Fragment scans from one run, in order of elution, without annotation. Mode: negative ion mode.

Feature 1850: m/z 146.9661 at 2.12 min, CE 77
Strong [33-100%]: 61.9885 | Weak [0-8%]: 84.6414, 74.3301, 58.9682, 55.7214, 47.2925, 46.5233

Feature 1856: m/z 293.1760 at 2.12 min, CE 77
Strong [33-100%]: 236.1056, 221.1548, 220.1469 | Medium [8-33%]: 274.8798, 192.1159 | Weak [0-8%]: 293.1791, 236.0754, 221.1822, 96.9602, 71.0140

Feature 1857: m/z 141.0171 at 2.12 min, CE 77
Strong [33-100%]: 59.0139

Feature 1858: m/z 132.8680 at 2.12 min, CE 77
Strong [33-100%]: 132.8681 | Weak [0-8%]: 91.0277, 72.1900, 69.1812, 60.1263, 56.6829, 54.1332, 53.9079

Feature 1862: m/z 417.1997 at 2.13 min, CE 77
Strong [33-100%]: 61.9884 | Medium [8-33%]: 354.2050, 320.8913, 301.0321, 289.8514, 130.0875, 90.0077

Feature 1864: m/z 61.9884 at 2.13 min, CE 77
Strong [33-100%]: 61.9884 | Weak [0-8%]: 45.9935

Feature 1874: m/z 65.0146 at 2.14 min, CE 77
Strong [33-100%]: 65.0146 | Weak [0-8%]: 64.0068

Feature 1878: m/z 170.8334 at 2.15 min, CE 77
Strong [33-100%]: 170.8342 | Medium [8-33%]: 80.8931, 69.0181, 53.0274, 47.9812

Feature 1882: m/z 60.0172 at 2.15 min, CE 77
Strong [33-100%]: 60.0173

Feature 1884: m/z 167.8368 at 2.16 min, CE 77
Strong [33-100%]: 132.8680 | Medium [8-33%]: 167.8368 | Weak [0-8%]: 140.4792, 47.3480, 47.1570, 46.8257, 41.7487

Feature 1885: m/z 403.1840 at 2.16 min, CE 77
Strong [33-100%]: 61.9884 | Medium [8-33%]: 357.9719, 340.1908, 303.9136, 302.8471, 120.9937

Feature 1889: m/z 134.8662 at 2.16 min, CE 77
Strong [33-100%]: 134.8655 | Weak [0-8%]: 99.9259, 95.9850, 92.0256, 50.0066

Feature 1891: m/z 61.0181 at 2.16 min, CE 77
Strong [33-100%]: 61.0182

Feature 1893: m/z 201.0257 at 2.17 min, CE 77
Strong [33-100%]: 59.0139 | Medium [8-33%]: 157.0366 | Weak [0-8%]: 83.5943, 78.8603, 71.6549

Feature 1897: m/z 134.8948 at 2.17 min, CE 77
Strong [33-100%]: 134.8947 | Medium [8-33%]: 99.9260, 92.0256 | Weak [0-8%]: 62.9251

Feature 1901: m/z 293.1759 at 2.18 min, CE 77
Strong [33-100%]: 236.1055, 221.1546, 220.1469 | Medium [8-33%]: 274.8809 | Weak [0-8%]: 293.1798, 193.1613, 192.1162, 148.0522, 96.9603, 71.0141

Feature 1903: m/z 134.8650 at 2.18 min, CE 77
Strong [33-100%]: 134.8656 | Weak [0-8%]: 115.9990, 99.9261, 92.0257, 82.1050, 80.9659, 65.0143

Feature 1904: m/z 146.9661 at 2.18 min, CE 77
Strong [33-100%]: 61.9884 | Weak [0-8%]: 143.2906, 113.7850, 95.4752, 86.7888, 70.4888, 45.9935

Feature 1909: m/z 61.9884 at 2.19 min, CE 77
Strong [33-100%]: 61.9884 | Weak [0-8%]: 45.9935

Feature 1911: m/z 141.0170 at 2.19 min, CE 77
Strong [33-100%]: 59.0139

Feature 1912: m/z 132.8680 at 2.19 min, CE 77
Strong [33-100%]: 132.8680 | Weak [0-8%]: 65.0147

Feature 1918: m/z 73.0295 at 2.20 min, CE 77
Strong [33-100%]: 73.0296 | Weak [0-8%]: 41.2323

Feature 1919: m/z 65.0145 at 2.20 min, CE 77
Strong [33-100%]: 65.0146 | Weak [0-8%]: 52.5639

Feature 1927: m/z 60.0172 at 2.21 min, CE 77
Strong [33-100%]: 60.0173 | Weak [0-8%]: 59.9854

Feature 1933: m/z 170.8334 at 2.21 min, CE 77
Strong [33-100%]: 170.8338, 75.3250 | Medium [8-33%]: 63.4690, 56.3219

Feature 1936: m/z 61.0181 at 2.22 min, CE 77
Strong [33-100%]: 61.0181

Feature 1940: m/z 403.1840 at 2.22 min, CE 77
Strong [33-100%]: 340.1892, 116.0717, 61.9886 | Medium [8-33%]: 292.7750, 235.7558, 130.0867, 68.9230

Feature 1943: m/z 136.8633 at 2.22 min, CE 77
Strong [33-100%]: 136.8631 | Weak [0-8%]: 43.9345

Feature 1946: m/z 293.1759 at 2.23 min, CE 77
Strong [33-100%]: 236.1054, 221.1547, 220.1470 | Weak [0-8%]: 293.1781, 274.8806, 221.1824, 218.0959, 193.1615, 192.1160, 71.0140

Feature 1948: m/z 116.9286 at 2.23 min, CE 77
Strong [33-100%]: 116.9287, 99.9259 | Weak [0-8%]: 82.0450, 47.9825, 42.0472

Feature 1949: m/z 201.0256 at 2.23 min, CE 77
Strong [33-100%]: 59.0139 | Medium [8-33%]: 157.0350, 83.4099, 48.2469 | Weak [0-8%]: 126.1767, 56.8563, 48.8702, 46.5108, 45.4017

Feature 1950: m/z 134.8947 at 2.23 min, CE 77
Strong [33-100%]: 134.8945 | Medium [8-33%]: 99.9262, 92.0256, 65.0145 | Weak [0-8%]: 90.9732, 58.0530

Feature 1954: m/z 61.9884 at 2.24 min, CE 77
Strong [33-100%]: 61.9885 | Weak [0-8%]: 45.9935

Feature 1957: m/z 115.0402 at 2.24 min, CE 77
Strong [33-100%]: 115.0407, 71.0508

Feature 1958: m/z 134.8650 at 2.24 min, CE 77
Strong [33-100%]: 134.8656 | Medium [8-33%]: 92.0255 | Weak [0-8%]: 99.9261, 66.0101, 65.0147

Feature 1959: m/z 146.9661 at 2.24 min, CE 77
Strong [33-100%]: 61.9884 | Weak [0-8%]: 132.9137, 84.4397, 69.5552, 69.5278, 54.6171, 45.9936

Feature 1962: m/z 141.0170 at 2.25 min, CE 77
Strong [33-100%]: 59.0139

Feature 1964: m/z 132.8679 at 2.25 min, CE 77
Strong [33-100%]: 132.8680 | Weak [0-8%]: 111.9598, 83.0295, 78.9080, 66.8978, 65.0147, 52.0192

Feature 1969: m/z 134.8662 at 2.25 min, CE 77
Strong [33-100%]: 134.8655 | Medium [8-33%]: 92.0255 | Weak [0-8%]: 99.9260, 65.0146

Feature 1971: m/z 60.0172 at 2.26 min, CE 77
Strong [33-100%]: 60.0173 | Weak [0-8%]: 59.9855

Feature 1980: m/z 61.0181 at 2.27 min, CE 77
Strong [33-100%]: 61.0181

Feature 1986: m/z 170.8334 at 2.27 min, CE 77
Strong [33-100%]: 170.8336, 44.1601 | Medium [8-33%]: 63.2099

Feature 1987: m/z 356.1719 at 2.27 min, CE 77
Strong [33-100%]: 266.1424, 121.5703, 95.3284, 80.1166, 61.9888, 60.6429, 50.7278

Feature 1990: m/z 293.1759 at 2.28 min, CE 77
Strong [33-100%]: 236.1055, 221.1547, 220.1470 | Medium [8-33%]: 192.1164 | Weak [0-8%]: 293.1794, 274.8801, 221.1825, 193.1591, 96.9609, 71.0141

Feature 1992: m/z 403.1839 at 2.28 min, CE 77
Strong [33-100%]: 61.9884 | Medium [8-33%]: 340.1907, 166.0830, 146.1114, 131.1665, 94.1226, 70.8984, 67.9707

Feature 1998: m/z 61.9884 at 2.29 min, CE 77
Strong [33-100%]: 61.9884 | Weak [0-8%]: 45.9935

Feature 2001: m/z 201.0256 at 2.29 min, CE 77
Strong [33-100%]: 59.0139 | Weak [0-8%]: 183.7162, 163.8783, 133.7953, 132.2403, 111.8033, 50.4063

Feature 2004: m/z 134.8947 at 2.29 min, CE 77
Strong [33-100%]: 134.8946, 92.0256 | Medium [8-33%]: 99.9260, 65.0146 | Weak [0-8%]: 66.0098

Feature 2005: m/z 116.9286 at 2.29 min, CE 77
Strong [33-100%]: 116.9287, 99.9258 | Weak [0-8%]: 95.2450, 72.5690, 72.4743, 71.0507, 50.3776

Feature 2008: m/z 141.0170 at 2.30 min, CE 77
Strong [33-100%]: 59.0139

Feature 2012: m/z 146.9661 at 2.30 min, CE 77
Strong [33-100%]: 61.9884 | Weak [0-8%]: 122.9119, 45.9935

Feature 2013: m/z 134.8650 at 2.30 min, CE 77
Strong [33-100%]: 134.8656 | Medium [8-33%]: 92.0256 | Weak [0-8%]: 99.9261, 65.0145, 41.0144

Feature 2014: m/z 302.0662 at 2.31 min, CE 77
Strong [33-100%]: 267.2156, 205.4110, 160.0056, 80.0244, 77.2477

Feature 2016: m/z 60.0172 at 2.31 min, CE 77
Strong [33-100%]: 60.0173

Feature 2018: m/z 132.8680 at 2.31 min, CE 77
Strong [33-100%]: 132.8681 | Weak [0-8%]: 65.0144, 62.0006, 57.0716

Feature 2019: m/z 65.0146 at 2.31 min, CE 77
Strong [33-100%]: 65.0146 | Weak [0-8%]: 43.2014

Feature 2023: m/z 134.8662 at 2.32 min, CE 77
Strong [33-100%]: 134.8656 | Medium [8-33%]: 92.0255 | Weak [0-8%]: 99.9261, 74.1030, 66.0098, 65.0145, 41.0457, 41.0146

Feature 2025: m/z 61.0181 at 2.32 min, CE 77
Strong [33-100%]: 61.0181

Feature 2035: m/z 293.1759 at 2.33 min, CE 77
Strong [33-100%]: 236.1058, 221.1548, 220.1470 | Weak [0-8%]: 293.1794, 274.8815, 236.1344, 221.1825, 192.1157, 96.9604, 71.0139

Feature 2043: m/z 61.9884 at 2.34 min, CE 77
Strong [33-100%]: 61.9884 | Weak [0-8%]: 45.9935

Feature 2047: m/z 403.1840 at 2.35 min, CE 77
Strong [33-100%]: 61.9884 | Medium [8-33%]: 340.1907, 261.8852, 116.0713, 98.9860, 73.8977, 61.8965

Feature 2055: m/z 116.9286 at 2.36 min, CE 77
Strong [33-100%]: 116.9286, 99.9258 | Weak [0-8%]: 90.0100, 84.9173

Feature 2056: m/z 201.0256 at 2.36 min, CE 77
Strong [33-100%]: 59.0139 | Weak [0-8%]: 188.2204, 92.0235, 62.9021

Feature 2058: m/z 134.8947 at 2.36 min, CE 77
Strong [33-100%]: 134.8946, 92.0255 | Medium [8-33%]: 99.9259, 65.0145 | Weak [0-8%]: 114.0878, 66.0098

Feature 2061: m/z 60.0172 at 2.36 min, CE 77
Strong [33-100%]: 60.0173

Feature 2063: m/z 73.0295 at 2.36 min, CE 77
Strong [33-100%]: 73.0296 | Weak [0-8%]: 47.1290

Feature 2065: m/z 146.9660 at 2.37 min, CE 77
Strong [33-100%]: 61.9884 | Weak [0-8%]: 114.3285, 91.0662, 45.9935, 41.6137

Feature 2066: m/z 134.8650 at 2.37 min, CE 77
Strong [33-100%]: 134.8656 | Medium [8-33%]: 92.0254 | Weak [0-8%]: 108.0391, 99.9259, 66.0098, 65.0147

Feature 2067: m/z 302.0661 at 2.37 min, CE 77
Strong [33-100%]: 285.5764, 278.3119, 173.9716, 171.3214, 65.2719, 59.6220, 52.8938

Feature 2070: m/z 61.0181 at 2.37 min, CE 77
Strong [33-100%]: 61.0181

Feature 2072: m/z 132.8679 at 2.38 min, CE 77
Strong [33-100%]: 132.8680 | Weak [0-8%]: 106.0411, 82.0412, 65.0145, 41.0144

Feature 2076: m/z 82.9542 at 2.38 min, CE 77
Strong [33-100%]: 82.9543 | Medium [8-33%]: 66.9593 | Weak [0-8%]: 68.0019, 50.9644, 41.9986, 41.0146, 40.0067

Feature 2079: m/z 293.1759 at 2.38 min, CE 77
Strong [33-100%]: 236.1055, 221.1547, 220.1469 | Medium [8-33%]: 274.8824 | Weak [0-8%]: 293.1777, 221.1826, 193.1597, 192.1158, 96.9606, 71.0139

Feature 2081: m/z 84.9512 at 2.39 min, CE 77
Strong [33-100%]: 84.9513 | Medium [8-33%]: 68.9563 | Weak [0-8%]: 52.9615

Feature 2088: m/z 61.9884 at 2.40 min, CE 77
Strong [33-100%]: 61.9884 | Weak [0-8%]: 45.9935

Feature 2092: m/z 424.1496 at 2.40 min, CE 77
Strong [33-100%]: 82.9542 | Medium [8-33%]: 66.9592 | Weak [0-8%]: 340.9368, 187.0185, 176.1731, 114.9294, 107.8822

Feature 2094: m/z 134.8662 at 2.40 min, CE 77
Strong [33-100%]: 134.8655 | Medium [8-33%]: 92.0255, 65.0145 | Weak [0-8%]: 99.9258, 66.0100

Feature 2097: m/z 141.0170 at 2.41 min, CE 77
Strong [33-100%]: 59.0139 | Weak [0-8%]: 82.9544

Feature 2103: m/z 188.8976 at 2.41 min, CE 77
Strong [33-100%]: 82.9542 | Medium [8-33%]: 66.9593

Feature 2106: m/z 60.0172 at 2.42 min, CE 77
Strong [33-100%]: 60.0173

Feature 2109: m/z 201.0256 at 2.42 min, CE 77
Strong [33-100%]: 59.0138 | Weak [0-8%]: 173.8856, 134.8392, 120.1224, 54.0540

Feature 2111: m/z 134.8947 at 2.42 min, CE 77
Strong [33-100%]: 134.8947, 92.0255 | Medium [8-33%]: 99.9259, 66.0098, 65.0145

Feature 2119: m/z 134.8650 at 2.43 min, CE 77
Strong [33-100%]: 134.8655, 92.0255 | Weak [0-8%]: 99.9259, 67.0212, 66.0097, 65.0145, 41.0144

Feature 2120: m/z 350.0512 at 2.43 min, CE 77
Strong [33-100%]: 122.4053, 63.7846, 59.5465, 56.1508

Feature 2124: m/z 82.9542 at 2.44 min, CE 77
Strong [33-100%]: 82.9542 | Medium [8-33%]: 66.9593 | Weak [0-8%]: 50.9643, 41.0146

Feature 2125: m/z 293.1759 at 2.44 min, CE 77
Strong [33-100%]: 236.1058, 221.1548, 220.1470 | Medium [8-33%]: 192.1164, 71.0140 | Weak [0-8%]: 274.8820, 218.0961, 76.9641, 58.9160

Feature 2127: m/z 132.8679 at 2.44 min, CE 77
Strong [33-100%]: 132.8680 | Weak [0-8%]: 71.9454, 65.0146, 61.0547

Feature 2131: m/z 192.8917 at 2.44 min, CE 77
Strong [33-100%]: 84.9513 | Weak [0-8%]: 191.3656, 155.6312, 92.1404, 75.0977, 59.5642

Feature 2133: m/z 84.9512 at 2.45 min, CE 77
Strong [33-100%]: 84.9513 | Medium [8-33%]: 68.9564 | Weak [0-8%]: 52.9614

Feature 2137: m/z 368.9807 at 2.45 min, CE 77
Strong [33-100%]: 339.9370, 233.8484, 128.1459, 83.3578, 76.8411, 75.6617, 55.5045

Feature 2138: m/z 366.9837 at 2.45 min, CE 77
Strong [33-100%]: 309.3548, 242.3066, 96.9702, 82.9546, 77.0899

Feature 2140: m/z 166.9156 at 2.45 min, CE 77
Strong [33-100%]: 82.9542 | Medium [8-33%]: 116.1793, 61.4801, 45.0255

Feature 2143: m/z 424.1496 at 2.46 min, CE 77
Strong [33-100%]: 82.9542 | Medium [8-33%]: 66.9593 | Weak [0-8%]: 167.1964, 64.8957

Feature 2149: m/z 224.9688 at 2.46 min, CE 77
Strong [33-100%]: 82.9543 | Medium [8-33%]: 66.9594 | Weak [0-8%]: 100.1932

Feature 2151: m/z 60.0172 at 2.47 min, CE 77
Strong [33-100%]: 60.0173

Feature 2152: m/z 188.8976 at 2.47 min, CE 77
Strong [33-100%]: 82.9542 | Medium [8-33%]: 66.9593

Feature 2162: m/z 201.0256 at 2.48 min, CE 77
Strong [33-100%]: 59.0139 | Medium [8-33%]: 201.0248 | Weak [0-8%]: 112.3203, 71.8730, 61.7541, 56.9043, 54.6072

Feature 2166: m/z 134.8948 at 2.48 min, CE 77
Strong [33-100%]: 134.8945, 92.0255 | Medium [8-33%]: 99.9260, 66.0098, 65.0146

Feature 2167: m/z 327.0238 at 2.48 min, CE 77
Strong [33-100%]: 138.4557, 121.2176, 104.9627, 64.8908, 58.5528, 56.9119

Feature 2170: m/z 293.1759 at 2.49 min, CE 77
Strong [33-100%]: 236.1055, 221.1548, 220.1472 | Weak [0-8%]: 274.8790, 218.0948, 210.8082, 192.1147, 71.0140

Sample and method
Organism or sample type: Escherichia coli
Mass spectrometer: Thermo Orbitrap Exploris 240
Strain: clinical isolate
Dose: 4x MIC
Material: bacterial cell pellet
Time: 2 h
Study: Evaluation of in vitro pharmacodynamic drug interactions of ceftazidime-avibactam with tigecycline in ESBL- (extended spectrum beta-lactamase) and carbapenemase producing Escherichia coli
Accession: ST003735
